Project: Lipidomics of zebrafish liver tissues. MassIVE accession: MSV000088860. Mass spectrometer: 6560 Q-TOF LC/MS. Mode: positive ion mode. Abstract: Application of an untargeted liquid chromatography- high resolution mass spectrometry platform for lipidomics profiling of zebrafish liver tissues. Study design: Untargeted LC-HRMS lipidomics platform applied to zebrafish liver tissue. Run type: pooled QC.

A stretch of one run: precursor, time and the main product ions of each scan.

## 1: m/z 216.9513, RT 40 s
98.9743   100.0
216.9486   60.4
114.9165   11.3

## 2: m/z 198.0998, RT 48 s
140.0727   100.0
198.0974   18.7
112.0780   16.9
70.0478   11.6
85.0671   7.1
124.0450   5.0

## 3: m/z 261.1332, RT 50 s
261.1313   100.0
200.9700   25.1
217.1017   16.7
86.0959   11.8
87.0998   4.2
169.0471   3.3
98.9731   3.0
220.9401   1.7

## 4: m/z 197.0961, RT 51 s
140.0723   100.0
112.0778   25.6
85.0664   17.8
70.0482   13.1
124.0462   6.9
139.0693   6.3
84.0589   5.0
197.0931   4.4
67.0536   3.9
69.0467   3.7
111.0735   3.1
110.0438   3.0

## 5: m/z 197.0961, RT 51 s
140.0727   100.0
197.0938   20.2
70.0485   8.9
139.0696   5.8
112.0792   5.0
85.0655   4.8
124.0450   3.3
124.0752   3.0

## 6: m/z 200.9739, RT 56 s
98.9753   100.0
200.9727   18.2
99.9758   10.1

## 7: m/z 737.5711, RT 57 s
679.5094   100.0
680.5104   15.4
100.1115   12.6
661.4995   5.5
375.1956   5.3
89.0600   4.8
562.3927   3.9
547.0016   3.7
714.9857   3.7

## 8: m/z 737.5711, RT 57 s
679.5104   100.0
680.5153   21.0
737.5630   19.6
500.1674   8.9
729.9330   7.6
210.1469   3.6
724.9681   3.6

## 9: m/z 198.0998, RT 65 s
140.0726   100.0
112.0767   20.7
170.1580   12.5
70.0468   11.0
126.0916   9.9
82.0631   8.8
71.0849   7.2
85.0664   6.3
141.0775   4.1
100.0729   3.8
82.0468   3.7

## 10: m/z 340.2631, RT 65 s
100.1124   100.0
209.1644   34.7
69.0683   20.6
101.9845   19.0
141.1131   17.7
147.0040   12.3
210.1476   11.9
71.0582   10.6
226.1941   10.2
111.0691   9.9
176.9380   9.8
182.1518   9.6
326.2776   8.5
147.1224   7.2
213.1749   6.6
199.1813   6.4
269.1588   5.9
252.0844   3.9

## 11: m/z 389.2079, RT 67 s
98.9752   100.0
182.9961   76.9
183.0684   13.9
327.1097   13.5
285.1020   8.6
267.0896   5.7
158.9962   5.0
70.0637   3.9
201.0984   3.8
140.9889   3.0

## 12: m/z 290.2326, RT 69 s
85.0284   100.0
229.1435   15.1
127.1115   3.8

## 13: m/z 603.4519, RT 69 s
313.2177   100.0
251.1252   35.4
314.2215   10.2
169.1021   5.2

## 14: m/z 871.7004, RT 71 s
581.4639   100.0
291.2354   88.3
871.6949   16.3
292.2429   7.1
582.4623   4.7

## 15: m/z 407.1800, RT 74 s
200.9691   100.0
176.9703   12.7
103.1317   12.3
183.0650   11.0
141.9546   10.4
285.0606   7.0
182.9975   6.2
156.9802   5.9
84.9597   5.5
127.0032   4.9
140.9482   3.8
172.9718   3.6
163.0065   3.2
123.9704   3.1
203.9259   3.0

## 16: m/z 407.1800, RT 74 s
200.9690   100.0
407.1773   59.0
103.1321   13.5
285.0648   12.4
218.9786   11.9
327.1140   9.7
182.9966   9.1
291.2324   8.5
85.9270   7.9
313.2165   7.6
283.1235   6.2
156.9793   5.8
303.0693   4.9
291.0780   4.6

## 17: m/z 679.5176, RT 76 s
679.5113   100.0
661.4989   11.0
389.2047   7.7
389.1193   7.7
553.4526   3.6
267.0945   3.1
182.9176   1.9
313.2186   1.8
452.3514   1.5
327.1116   1.5
597.8867   1.4
182.9950   1.0

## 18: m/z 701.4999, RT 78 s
701.4910   100.0
494.7859   10.6
292.2378   5.7
606.9628   5.3
390.2090   5.2
202.1030   4.6
544.6700   4.1

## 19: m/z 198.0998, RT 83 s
198.0967   100.0
156.1729   23.4
120.0872   18.6
140.0713   16.8
98.0442   16.6
170.1579   10.4

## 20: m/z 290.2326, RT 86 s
85.0282   100.0
229.1434   18.7
147.1213   4.6

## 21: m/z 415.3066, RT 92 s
341.2774   100.0
340.2723   65.3
94.0712   52.1
415.3048   49.5
90.0902   43.4
144.0912   41.9
209.1300   37.7
134.1040   32.3
328.2857   31.3
133.0969   30.7
323.2609   28.9
226.1683   21.2
159.0896   20.9
218.1675   19.5
321.2487   18.6
228.1515   18.4
177.1241   16.0
229.1869   12.4
340.1785   9.5
217.1819   8.1

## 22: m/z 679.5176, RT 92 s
679.5117   100.0
661.5002   13.0
435.3278   9.9
661.5478   4.8
662.0109   4.1
662.5005   3.6
210.1467   3.2
129.0730   2.4
663.3856   2.4
452.8099   2.1
670.2261   2.1
69.0689   2.0

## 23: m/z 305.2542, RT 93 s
85.0287   100.0
305.2520   88.9
198.1478   17.3
146.9161   16.7
243.1559   15.2
85.0615   5.3
258.0618   4.5
204.0278   3.4
86.0332   3.1

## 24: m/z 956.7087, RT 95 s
470.3414   100.0
939.6763   68.6
434.3196   60.5
452.3302   52.5
416.3105   37.6
471.3411   18.4
415.3047   14.2
940.6790   13.5
453.3346   12.6
96.0888   9.7
747.1698   7.7
456.6896   5.6
198.1120   5.2
417.3153   4.8
238.1664   4.8
435.3280   4.7
443.2323   4.0
901.3882   3.7
851.8634   3.1

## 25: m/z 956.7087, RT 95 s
939.6738   100.0
470.3404   69.7
940.6736   27.7
434.3189   26.3
452.3319   15.2
471.3404   10.2
488.3064   6.4
896.9049   4.1

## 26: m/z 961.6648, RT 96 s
492.3230   100.0
961.6577   75.0
493.3260   14.6
901.8403   5.6

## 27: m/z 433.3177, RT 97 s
323.2655   100.0
341.2766   84.0
340.2721   78.8
76.0387   57.4
227.1413   56.3
197.1297   35.6
162.1363   34.6
72.0794   33.8
161.1306   31.5
299.2635   30.8
139.1398   27.0
416.3079   26.8
254.1679   25.4
313.2805   25.0
132.0885   23.4
118.0756   20.5
209.1319   20.5
120.0912   19.7
190.1629   19.2
245.1876   18.5
158.0814   18.4
160.1241   18.0
166.1204   17.2
175.1115   17.1
217.1868   17.1
267.2065   16.8
151.1385   16.0
243.1658   15.7

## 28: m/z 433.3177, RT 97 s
416.3091   100.0
341.2773   41.9
415.3018   27.5
323.2680   14.5
375.9412   8.0
189.1611   7.2
340.2679   7.0
209.1291   6.7
76.0386   6.6
227.1399   4.9
205.1853   4.8
82.0762   4.7
322.2590   4.7
111.0423   4.3
216.9509   3.9
175.1136   3.9
269.2191   3.2

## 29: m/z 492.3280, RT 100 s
492.3225   100.0
474.3070   14.9
417.2860   6.0
94.0633   4.2
390.8815   3.1
334.9232   2.7
473.3027   2.1
100.1126   1.9
121.1009   1.8
341.1413   1.6
418.2926   1.0
213.1095   0.8

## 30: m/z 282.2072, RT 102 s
250.1786   100.0
190.0266   13.3
98.9743   6.2
251.1796   3.9

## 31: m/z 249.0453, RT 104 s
189.0227   100.0
98.9766   44.4
107.0845   30.0

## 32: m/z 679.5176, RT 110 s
679.5117   100.0
661.4972   23.1
209.1637   7.0
576.2183   5.8
550.8003   5.0
329.0962   4.2
662.4998   2.4

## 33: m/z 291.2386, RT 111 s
85.0288   100.0
291.2354   95.2
229.1430   11.5
147.1198   3.0

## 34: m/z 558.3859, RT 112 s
460.4160   100.0
478.4225   18.4
461.4094   18.0
271.1842   13.1
468.8442   12.7
461.6620   11.9
479.4196   10.2
394.8438   8.9
226.1465   8.8
325.9381   8.3
367.3374   4.2
558.3821   3.4

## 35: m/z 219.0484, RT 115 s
77.0387   100.0
200.9704   19.1
219.0473   10.9
191.1087   6.5

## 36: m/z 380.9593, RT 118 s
298.9552   100.0
222.9697   26.7
224.1678   15.1
188.0815   9.2
191.1785   8.0
298.8985   8.0
223.0873   6.5
307.1577   4.9

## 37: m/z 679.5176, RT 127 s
679.5103   100.0
661.4985   11.2
517.9118   8.3
518.2148   7.8
123.0403   6.9
416.2584   3.1

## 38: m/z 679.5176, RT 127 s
679.5146   100.0
317.2096   11.3
249.0361   8.8
90.0898   6.5

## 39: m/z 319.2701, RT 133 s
319.2661   100.0
85.0283   97.8
257.1739   18.5
113.0585   11.2
71.0843   6.4
81.0705   4.8
95.0857   4.2
85.1002   3.3

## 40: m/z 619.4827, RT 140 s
619.4783   100.0
601.4701   24.2
103.0382   5.4
588.2751   5.3
353.1935   5.2
502.3657   5.0
336.2283   4.8
130.1534   4.1
229.1455   4.1
209.1589   3.9
159.0767   3.2
328.8491   3.2
266.2486   2.6
602.4739   2.2
267.2289   1.9
374.3153   1.8

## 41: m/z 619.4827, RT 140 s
619.4785   100.0
173.0503   12.5
250.1736   9.7
454.2610   5.7
261.1467   4.2
93.0695   3.7
269.0880   3.4
567.3065   2.4
271.1089   2.3

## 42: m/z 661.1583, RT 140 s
661.1501   100.0
237.0764   21.8
486.6967   11.3
73.0291   9.2
109.0635   8.9
177.1066   6.3
429.1185   5.8
543.8395   3.3
179.1191   2.4

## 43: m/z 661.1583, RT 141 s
661.1562   100.0
237.0741   14.1
215.1284   10.3

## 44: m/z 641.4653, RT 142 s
641.4590   100.0
137.0957   12.9
549.2791   5.1

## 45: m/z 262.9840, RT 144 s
104.9921   100.0
145.1013   17.4
139.1125   13.9
175.1106   12.7
246.1871   11.6
214.2112   6.9
175.1293   4.2

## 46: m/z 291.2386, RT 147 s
85.0282   100.0
291.2386   32.5
127.1105   7.4
145.1004   3.5

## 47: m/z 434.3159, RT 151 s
434.3119   100.0
119.0863   20.3
109.1023   15.6
67.0543   12.9
309.2025   11.1
255.0605   8.1
137.0535   6.9
417.2610   4.2
417.3050   3.2

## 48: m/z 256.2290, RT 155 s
98.9748   100.0
67.0549   84.3
71.0491   41.1
81.0682   39.0
109.1001   31.7
123.1149   28.1
88.0733   17.3
95.0859   17.0
150.1349   11.1
105.0667   10.6
109.0678   9.1
121.0998   8.1
95.8914   4.9

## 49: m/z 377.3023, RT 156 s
359.2872   100.0
377.2974   15.2
227.1428   12.0
341.2795   11.6
360.2907   8.8
273.1871   6.3
131.0840   6.1
147.1178   5.7
203.1745   5.3
99.0424   5.0
133.0999   4.7
358.2817   4.6
94.0697   4.2
247.1681   4.1
168.1158   4.1
245.1526   3.8
300.2723   3.6
323.2633   3.2
193.1186   3.2
123.1138   3.2
95.0841   3.2
81.0703   3.1
127.1407   3.1
288.2059   3.1

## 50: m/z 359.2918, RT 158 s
359.2888   100.0
145.1010   22.1
163.1414   16.8
258.2283   16.1
95.0844   15.4
82.0763   15.2
131.0869   15.0
219.2031   13.6
99.0429   12.2
185.1336   11.7
83.0821   11.4
147.1179   11.2
193.1863   10.9
245.2182   10.8
239.1696   10.5
323.2664   9.9
246.1907   9.6
165.1575   9.5
227.1409   9.0
233.1510   8.6
108.0902   8.6
209.1317   8.5
73.0458   8.0
96.0862   8.0
248.1730   7.8
174.1388   7.8
171.1170   7.6
121.0981   7.5

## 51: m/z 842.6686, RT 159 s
377.2990   100.0
430.3480   29.0
359.2878   23.8
358.2786   18.5
378.3007   13.2
431.3448   5.5
507.0359   5.4
395.3099   4.5
360.2921   3.5
807.6241   3.4
412.6748   3.3
